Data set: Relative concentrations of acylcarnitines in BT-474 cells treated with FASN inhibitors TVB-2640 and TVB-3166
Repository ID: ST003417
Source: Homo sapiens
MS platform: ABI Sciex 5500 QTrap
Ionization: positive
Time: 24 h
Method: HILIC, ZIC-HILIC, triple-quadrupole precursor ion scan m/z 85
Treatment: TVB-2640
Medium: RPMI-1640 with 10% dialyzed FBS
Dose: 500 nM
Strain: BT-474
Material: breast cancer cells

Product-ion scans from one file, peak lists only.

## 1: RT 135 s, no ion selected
       m/e     Height
=====================
    187.30         14
    196.90         14
    203.85         19
    204.08         52
    204.36         33
    245.95         19
    246.20        100
    246.42         81
    274.23         57
    398.70         19

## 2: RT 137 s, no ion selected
       m/e     Height
=====================
    199.20         12
    203.85         42
    204.11         50
    206.00         17
    246.02         58
    246.19         71
    246.43        100
    274.29         46
    274.56         21
    414.60         17

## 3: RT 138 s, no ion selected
       m/e     Height
=====================
    203.74         15
    203.90         38
    204.14         38
    204.33         27
    218.36         19
    245.84         31
    246.23        100
    274.00         15
    274.23         23
    338.60         15

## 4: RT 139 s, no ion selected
       m/e     Height
=====================
    192.90         17
    204.00         52
    204.20         35
    204.40         22
    218.10         22
    218.40         17
    246.24        100
    247.30         30
    274.19         30
    274.37         43

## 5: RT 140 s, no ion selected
       m/e     Height
=====================
    203.93         36
    204.17         86
    218.10         57
    246.19        100
    246.54         64
    274.04         57
    274.16         64
    274.43         57
    274.56         36
    275.20         36

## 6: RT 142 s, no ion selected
       m/e     Height
=====================
    203.92         19
    204.11         35
    204.45         31
    218.00         15
    218.27         35
    218.47         15
    246.16         50
    246.43        100
    274.25         46
    274.50         27

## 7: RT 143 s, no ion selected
       m/e     Height
=====================
    203.97         53
    204.29         26
    218.25         32
    234.90         26
    246.16         79
    246.46        100
    247.14         26
    274.00         37
    274.25         37
    274.36         58

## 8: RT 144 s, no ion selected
       m/e     Height
=====================
    203.98         26
    204.27         48
    217.83         30
    217.96         22
    245.94         30
    246.17        100
    246.43         65
    246.65         26
    274.19         48
    274.41         30

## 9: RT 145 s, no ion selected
       m/e     Height
=====================
    189.20         20
    203.70         25
    203.90         25
    204.21         30
    246.10         85
    246.30        100
    246.45         90
    247.40         30
    274.18         25
    274.40         80

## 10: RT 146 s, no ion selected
       m/e     Height
=====================
    203.97         42
    204.20         42
    204.37         21
    204.60         21
    209.20         21
    218.08         21
    220.40         21
    246.12        100
    246.44         95
    274.08         53

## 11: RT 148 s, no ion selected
       m/e     Height
=====================
    194.00         21
    203.94         26
    204.25         32
    204.50         26
    245.85         32
    246.14        100
    246.46        100
    274.20         53
    274.39         42
    274.60         26

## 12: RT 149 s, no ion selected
       m/e     Height
=====================
    189.60         19
    203.84         43
    204.26         19
    218.20         29
    245.85         33
    245.98         71
    246.35        100
    273.97         48
    274.20         38
    274.49         57
